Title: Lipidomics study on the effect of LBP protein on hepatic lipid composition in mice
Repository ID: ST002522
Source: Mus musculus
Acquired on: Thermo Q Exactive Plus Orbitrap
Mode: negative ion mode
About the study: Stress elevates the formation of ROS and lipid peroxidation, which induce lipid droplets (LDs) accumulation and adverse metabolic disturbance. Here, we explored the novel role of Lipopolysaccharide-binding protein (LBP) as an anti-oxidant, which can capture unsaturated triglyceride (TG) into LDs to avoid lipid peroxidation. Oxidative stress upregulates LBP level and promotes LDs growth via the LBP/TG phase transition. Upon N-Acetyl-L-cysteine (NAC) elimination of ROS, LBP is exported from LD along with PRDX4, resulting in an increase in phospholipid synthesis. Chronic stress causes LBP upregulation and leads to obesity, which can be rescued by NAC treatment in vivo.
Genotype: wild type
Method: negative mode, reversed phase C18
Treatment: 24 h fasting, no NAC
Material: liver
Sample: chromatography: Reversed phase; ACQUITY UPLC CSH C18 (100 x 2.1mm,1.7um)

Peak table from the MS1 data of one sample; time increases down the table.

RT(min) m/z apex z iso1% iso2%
2.89 396.254 1.9e5 - - -
2.89 479.634 1.8e5 - - -
2.91 724.379 9.6e5 - - -
2.93 1442.943 6.9e5 1 83 35
2.93 486.198 4.6e5 - - -
2.93 327.127 3.3e5 - - -
2.93 775.502 1.9e5 - - -
2.93 240.408 1.8e5 - - -
2.96 480.374 6.0e5 - - -
2.96 621.239 5.7e5 1 57 -
2.96 480.109 5.5e5 - - -
2.96 987.644 4.0e5 - - -
2.96 975.643 3.5e5 - - -
2.96 564.272 3.0e5 - - -
2.98 480.341 1.7e6 - - -
2.98 480.362 1.2e6 - - -
2.98 983.610 1.2e6 1 54 -
2.98 632.344 7.0e5 - - -
2.98 610.269 6.9e5 1 31 -
2.98 428.187 3.4e5 - - -
2.98 427.287 3.2e5 - - -
2.98 1464.923 2.9e5 - - -
2.98 609.492 2.3e5 - - -
2.98 767.477 1.8e5 - - -
2.98 523.363 1.6e5 - - -
3.00 661.523 1.2e6 1 35 -
3.00 730.391 9.4e5 - - -
3.00 634.512 4.3e5 - - -
3.00 1045.581 2.1e5 - - -
3.02 340.286 1.5e6 1 23 -
3.02 776.515 1.2e6 1 51 21
3.02 442.333 4.8e5 - - -
3.02 873.635 3.7e5 - - -
3.02 412.193 1.5e5 - - -
3.02 986.590 1.5e5 - - -
3.04 462.304 5.6e5 1 27 -
3.04 517.319 4.8e5 1 31 -
3.04 1051.597 3.3e5 - - -
3.04 470.198 2.0e5 - - -
3.04 640.381 1.6e5 - - -
3.04 343.228 1.5e5 - - -
3.06 656.376 3.3e5 1 67 -
3.06 379.305 2.4e5 - - -
3.06 479.113 2.4e5 - - -
3.06 471.145 2.2e5 - - -
3.06 704.397 1.6e5 - - -
3.06 351.148 1.3e5 - - -
3.06 758.444 1.2e5 - - -
3.08 724.459 1.6e6 1 57 -
3.08 455.211 1.4e6 1 32 -
3.08 616.285 1.0e6 1 29 -
3.08 454.203 1.0e6 - - -
3.08 893.607 9.5e5 1 49 24
3.08 452.317 8.9e5 1 30 -
3.08 607.474 8.7e5 1 59 -
3.08 401.164 8.2e5 1 24 -
3.08 391.262 5.4e5 - - -
3.08 401.291 4.9e5 - - -
3.08 659.527 4.9e5 - - -
3.08 349.238 4.7e5 - - -
3.08 419.154 4.5e5 - - -
3.08 660.528 4.0e5 - - -
3.08 678.256 3.7e5 1 33 -
3.08 371.220 2.9e5 - - -
3.08 398.140 2.8e5 - - -
3.08 500.208 2.8e5 - - -
3.08 445.318 2.4e5 - - -
3.08 825.586 2.3e5 - - -
3.08 393.259 2.3e5 - - -
3.08 444.314 2.2e5 - - -
3.08 432.161 2.2e5 - - -
3.08 323.259 2.1e5 - - -
3.08 711.452 2.0e5 - - -
3.08 494.161 1.8e5 - - -
3.08 547.349 1.6e5 - - -
3.08 428.291 1.5e5 - - -
3.08 696.558 1.4e5 - - -
3.08 574.314 1.3e5 - - -
3.08 704.337 1.2e5 - - -
3.10 366.301 1.7e6 1 24 -
3.10 914.545 1.5e6 1 61 16
3.10 253.217 8.6e5 1 19 -
3.10 735.521 7.0e5 1 50 -
3.10 476.317 5.9e5 1 40 -
3.10 446.270 3.5e5 - - -
3.10 792.447 3.3e5 - - -
3.10 429.266 2.6e5 - - -
3.10 481.113 2.6e5 - - -
3.10 440.151 2.6e5 - - -
3.10 336.255 2.2e5 - - -
3.10 833.499 2.2e5 - - -
3.10 433.191 2.1e5 - - -
3.10 772.477 1.8e5 - - -
3.10 488.172 1.8e5 - - -
3.10 632.259 1.6e5 - - -
3.10 632.478 1.6e5 - - -
3.10 460.304 1.4e5 - - -
3.10 375.275 1.4e5 - - -
3.10 465.207 1.3e5 - - -
3.10 483.115 1.1e5 - - -
3.13 448.156 1.4e6 1 29 -
3.13 451.164 4.6e5 - - -
3.13 684.272 4.6e5 - - -
3.13 690.396 4.2e5 - - -
3.13 543.335 4.1e5 - - -
3.13 746.243 3.2e5 - - -
3.13 760.541 2.6e5 - - -
3.13 422.132 2.5e5 - - -
3.13 559.343 2.4e5 - - -
3.13 752.260 2.0e5 - - -
3.13 558.154 1.6e5 - - -
3.13 439.209 1.5e5 - - -
3.13 763.543 1.5e5 - - -
3.13 590.346 1.2e5 - - -
3.15 692.552 1.4e6 - - -
3.15 453.159 2.1e5 - - -
3.15 438.127 1.4e5 - - -
3.17 732.407 8.2e5 1 57 22
3.17 750.472 5.6e5 1 47 -
3.17 818.462 2.1e5 - - -
3.19 516.182 7.1e5 1 40 -
3.19 776.484 3.6e5 - - -
3.19 474.171 3.2e5 - - -
3.19 427.179 2.5e5 - - -
3.19 438.208 1.5e5 - - -
3.19 717.549 1.4e5 - - -
3.19 481.207 1.4e5 - - -
3.21 682.391 8.6e5 1 54 -
3.21 633.489 2.7e5 1 37 -
3.21 659.504 2.7e5 - - -
3.21 666.396 2.4e5 - - -
3.21 685.542 2.1e5 - - -
3.21 844.478 1.6e5 - - -
3.21 456.286 1.1e5 - - -
3.24 396.312 6.9e5 1 24 -
3.24 708.408 6.3e5 1 61 -
3.24 786.556 5.8e5 - - -
3.24 435.288 3.6e5 - - -
3.24 585.360 3.1e5 1 39 -
3.24 532.341 2.4e5 - - -
3.24 784.519 1.6e5 - - -
3.24 1437.104 1.4e5 - - -
3.24 221.024 1.2e5 - - -
3.24 800.514 9.6e4 - - -
3.25 761.537 1.1e6 1 48 -
3.25 438.305 9.4e5 1 32 -
3.25 511.346 5.5e5 1 38 -
3.25 299.919 5.3e5 - - -
3.25 235.926 5.1e5 - - -
3.25 410.273 4.8e5 1 32 -
3.25 475.288 4.2e5 - - -
3.25 1004.677 3.7e5 - - -
3.25 418.309 2.9e5 - - -
3.25 596.357 2.7e5 - - -
3.25 410.236 2.3e5 - - -
3.25 933.595 1.9e5 - - -
3.25 610.337 1.8e5 - - -
3.25 285.207 1.6e5 - - -
3.25 450.262 1.5e5 - - -
3.25 396.891 1.5e5 - - -
3.25 999.642 1.5e5 - - -
3.25 1462.118 1.4e5 - - -
3.25 546.282 1.4e5 - - -
3.25 836.509 1.3e5 - - -
3.25 989.655 1.3e5 - - -
3.25 491.223 1.3e5 - - -
3.25 531.276 1.3e5 - - -
3.25 388.253 1.3e5 - - -
3.25 855.536 1.2e5 - - -
3.25 1047.642 1.1e5 - - -
3.27 243.062 1.1e6 1 10 -
3.27 554.383 1.1e6 1 31 -
3.27 660.396 7.9e5 1 29 -
3.27 975.643 7.8e5 1 57 -
3.27 1017.690 6.1e5 1 56 -
3.27 437.304 5.8e5 - - -
3.27 945.633 5.7e5 1 58 -
3.27 890.544 5.3e5 1 69 -
3.27 455.282 4.2e5 - - -
3.27 395.153 3.5e5 - - -
3.27 626.367 3.5e5 1 42 -
3.27 589.335 3.3e5 - - -
3.27 522.356 2.9e5 - - -
3.27 544.268 2.9e5 1 45 -
3.27 289.068 2.8e5 - - -
3.27 285.243 2.6e5 - - -
3.27 509.288 2.2e5 - - -
3.27 368.280 2.1e5 - - -
3.27 507.272 2.1e5 - - -
3.27 511.304 2.1e5 - - -
3.27 534.154 2.0e5 - - -
3.27 750.501 2.0e5 - - -
3.27 319.228 1.7e5 - - -
3.27 606.377 1.7e5 - - -
3.27 504.310 1.7e5 - - -
3.27 512.269 1.6e5 - - -
3.27 383.280 1.5e5 - - -
3.27 811.496 1.4e5 - - -
3.27 470.332 1.3e5 - - -
3.27 498.290 1.3e5 - - -
3.27 283.191 1.1e5 - - -
3.27 862.508 1.1e5 - - -
3.27 511.216 1.1e5 - - -
3.27 766.541 9.7e4 - - -
3.30 476.278 1.3e6 1 28 -
3.30 377.164 1.1e6 1 25 -
3.30 208.064 8.1e5 - - -
3.30 514.284 4.2e5 1 27 -
3.30 436.320 4.0e5 1 26 -
3.30 436.283 3.6e5 1 34 -
3.30 760.518 3.5e5 - - -
3.30 386.237 3.4e5 - - -
3.30 311.169 3.2e5 - - -
3.30 509.329 3.1e5 - - -
3.30 483.273 3.0e5 - - -
3.30 311.223 2.9e5 - - -
3.30 377.273 2.9e5 - - -
3.30 650.366 2.8e5 - - -
3.30 560.477 2.7e5 - - -
3.30 316.948 2.6e5 - - -
3.30 471.254 2.6e5 - - -
3.30 812.508 2.6e5 1 56 -
3.30 360.881 2.3e5 - - -
3.30 391.871 2.0e5 - - -
3.30 326.242 1.9e5 - - -
3.30 554.347 1.9e5 - - -
3.30 508.876 1.8e5 - - -
3.30 366.265 1.7e5 - - -
3.30 344.864 1.7e5 - - -
3.30 632.321 1.7e5 - - -
3.30 372.901 1.7e5 - - -
3.30 426.159 1.6e5 - - -
3.30 415.208 1.5e5 - - -
3.30 451.114 1.4e5 - - -
3.30 852.503 1.2e5 - - -
3.30 272.231 1.1e5 - - -
3.30 635.527 1.1e5 - - -
3.30 361.238 1.0e5 - - -
3.30 402.885 9.1e4 - - -
3.32 384.312 1.1e6 1 28 -
3.32 206.972 1.0e6 - - -
3.32 612.328 8.2e5 1 33 -
3.32 232.931 7.1e5 1 20 -
3.32 255.233 5.0e5 1 14 -
3.32 568.268 4.7e5 1 34 -
3.32 656.396 3.4e5 1 53 -
3.32 310.931 3.2e5 - - -
3.32 418.333 3.2e5 - - -
3.32 312.254 3.0e5 - - -
3.32 808.478 2.8e5 - - -
3.32 608.319 2.7e5 1 36 -
3.32 489.305 2.4e5 - - -
3.32 656.321 2.0e5 - - -
3.32 342.265 2.0e5 - - -
3.32 347.220 2.0e5 - - -
3.32 371.241 1.7e5 - - -
3.32 452.338 1.6e5 - - -
3.32 624.387 1.6e5 - - -
3.32 785.497 1.6e5 - - -
3.32 801.492 1.5e5 1 76 -
3.32 262.130 1.5e5 - - -
3.32 382.162 1.4e5 - - -
3.32 987.681 1.2e5 - - -
3.32 457.281 1.1e5 - - -
3.32 414.127 1.1e5 - - -
3.34 776.515 1.6e6 1 50 18
3.34 565.360 4.4e5 - - -
3.34 660.426 2.9e5 - - -
3.34 597.111 2.6e5 1 56 -
3.34 959.651 2.5e5 1 52 -
3.34 309.174 2.1e5 - - -
3.34 293.212 1.8e5 - - -
3.34 420.325 1.8e5 - - -
3.34 700.401 1.6e5 - - -
3.34 394.891 1.5e5 - - -
3.34 405.266 1.2e5 - - -
3.34 882.550 9.3e4 - - -
3.36 368.263 1.2e6 1 39 -
3.36 325.238 9.1e5 - - -
3.36 559.473 8.9e5 - - -
3.36 532.302 7.2e5 1 25 -
3.36 390.870 7.1e5 - - -
3.36 325.184 5.2e5 - - -
3.36 378.919 4.8e5 - - -
3.36 266.151 4.8e5 - - -
3.36 339.200 3.7e5 - - -
3.36 229.937 3.6e5 - - -
3.36 430.333 3.4e5 - - -
3.36 447.145 3.4e5 - - -
3.36 422.289 2.6e5 - - -
3.36 400.253 2.6e5 - - -
3.36 339.254 2.4e5 - - -
3.36 630.479 2.1e5 - - -
3.36 600.290 2.0e5 - - -
3.36 473.306 2.0e5 - - -
3.36 470.160 1.9e5 - - -
3.36 267.144 1.8e5 - - -
3.36 828.501 1.7e5 - - -
3.36 353.200 1.6e5 - - -
3.36 663.503 1.5e5 - - -
3.36 830.520 1.5e5 - - -
3.36 640.402 1.5e5 - - -
3.36 491.190 1.5e5 - - -
3.36 977.648 1.3e5 - - -
3.36 227.128 1.1e5 - - -
3.36 453.113 1.1e5 - - -
3.36 441.208 1.1e5 - - -
3.36 404.922 1.1e5 - - -
3.36 458.861 9.9e4 - - -
3.38 631.476 8.7e5 1 35 -
3.38 490.330 8.5e5 1 25 -
3.38 408.161 6.5e5 1 35 -
3.38 249.978 4.8e5 - - -
3.38 422.270 4.4e5 1 33 -
3.38 242.943 4.3e5 - - -
3.38 826.488 4.2e5 1 43 -
3.38 689.518 3.6e5 1 41 -
3.38 472.343 3.3e5 - - -
3.38 248.961 3.2e5 - - -
3.38 810.493 3.1e5 - - -
3.38 865.711 3.1e5 1 59 -
3.38 372.255 2.9e5 - - -
3.38 442.332 2.5e5 - - -
3.38 440.889 2.5e5 - - -
3.38 233.930 2.4e5 - - -
3.38 520.266 2.3e5 - - -
3.38 457.113 2.2e5 - - -
3.38 454.114 2.1e5 - - -
3.38 514.893 2.0e5 - - -
3.38 384.935 2.0e5 - - -
3.38 455.112 1.7e5 - - -
3.38 226.966 1.7e5 - - -
3.38 452.922 1.6e5 - - -
3.38 883.619 1.6e5 - - -
3.38 805.610 1.6e5 - - -
3.38 459.116 1.5e5 - - -
3.38 745.580 1.5e5 - - -
3.38 236.096 1.4e5 - - -
3.38 288.936 1.3e5 - - -
3.38 242.176 1.3e5 - - -
3.38 294.953 1.2e5 - - -
3.38 393.893 1.2e5 - - -
3.38 649.391 1.1e5 - - -
3.38 311.259 1.0e5 - - -
3.38 338.197 9.5e4 - - -
3.38 443.300 8.9e4 - - -
3.40 470.289 1.1e6 1 31 -
3.40 304.914 3.0e5 - - -
3.40 301.225 2.0e5 - - -
3.40 897.635 1.4e5 - - -
3.40 395.221 1.3e5 - - -
3.40 243.196 1.2e5 - - -
3.40 667.399 1.1e5 - - -
3.40 538.276 1.0e5 - - -
3.40 367.247 8.5e4 - - -
3.42 466.331 1.5e6 1 30 -
3.42 398.132 1.1e6 1 31 -
3.42 734.503 3.6e5 - - -
3.42 410.327 1.6e5 - - -
3.42 422.162 1.2e5 - - -
3.42 663.539 1.2e5 - - -
3.42 576.865 9.2e4 - - -
3.44 478.332 5.5e5 1 43 -
3.44 449.269 1.2e5 - - -
3.44 456.114 1.1e5 - - -
3.44 396.138 8.5e4 - - -
3.46 340.285 1.7e6 1 23 -
3.46 562.313 5.1e5 1 32 -
3.46 400.289 3.8e5 - - -
3.46 630.301 1.8e5 - - -
3.46 485.311 8.7e4 - - -
3.49 515.352 1.3e6 1 29 -
3.49 760.478 2.5e5 1 49 -
3.49 381.265 1.9e5 - - -
3.49 483.333 1.8e5 - - -
3.49 396.155 1.0e5 - - -
3.49 505.375 9.6e4 - - -
3.49 692.271 8.5e4 - - -
3.51 277.123 4.0e5 - - -
3.51 400.129 3.9e5 - - -
3.51 341.142 2.4e5 - - -
3.51 659.505 2.3e5 1 51 -
3.51 448.304 2.0e5 - - -
3.51 511.216 1.5e5 1 53 -
3.51 683.438 1.2e5 - - -
3.51 698.287 9.7e4 - - -
3.51 845.608 8.5e4 - - -
3.53 708.407 8.1e5 1 56 -
3.53 551.329 6.0e5 1 27 26
3.53 397.237 5.7e5 1 33 -
3.53 692.412 4.3e5 1 66 -
3.53 516.182 3.4e5 1 32 -
3.53 553.459 2.3e5 1 29 -
3.53 491.321 1.6e5 - - -
3.53 742.428 1.4e5 - - -
3.53 520.177 1.2e5 - - -
3.53 527.194 1.2e5 - - -
3.53 459.206 1.0e5 - - -
3.55 573.358 4.3e5 1 32 -
3.55 474.171 2.2e5 1 40 -
